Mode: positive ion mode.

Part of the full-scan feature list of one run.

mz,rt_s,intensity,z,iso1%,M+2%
133.987,238,3.2e1,-,-,-
630.340,239,2.2e2,-,-,-
641.150,240,1.4e2,-,-,-
404.180,240,1.3e2,-,-,-
676.345,240,7.1e1,-,-,-
451.130,240,5.9e1,-,-,-
507.057,240,4.7e1,-,-,-
638.152,240,4.4e1,-,-,-
717.110,240,3.9e1,-,-,-
611.193,241,2.0e4,1,17,5
449.131,241,1.1e3,-,-,-
639.149,241,5.8e2,2,57,-
664.110,241,1.6e2,-,-,-
643.189,241,1.3e2,1,40,-
715.128,241,1.3e2,-,-,-
505.054,241,9.4e1,-,-,-
303.070,241,7.2e1,-,-,-
447.118,241,6.0e1,-,-,-
667.112,241,5.8e1,-,-,-
301.050,241,5.7e1,-,-,-
145.060,241,3.9e1,-,-,-
706.126,241,3.3e1,-,-,-
660.350,242,7.5e2,1,36,-
207.152,243,5.2e1,-,-,-
145.966,243,4.6e1,-,-,-
581.181,247,2.5e3,1,30,-
627.189,247,2.2e3,1,30,9
303.066,247,8.3e2,-,-,-
465.129,247,3.3e2,-,-,-
683.115,247,3.1e2,-,-,-
757.259,247,1.7e2,-,-,-
685.111,247,1.4e2,-,-,-
680.102,247,1.2e2,-,-,-
301.050,247,3.6e1,-,-,-
381.054,248,1.5e2,-,-,-
787.269,251,7.8e1,1,39,-
145.963,251,6.1e1,-,-,-
139.995,251,3.5e1,-,-,-
711.251,252,1.3e2,-,-,-
140.962,252,4.9e1,-,-,-
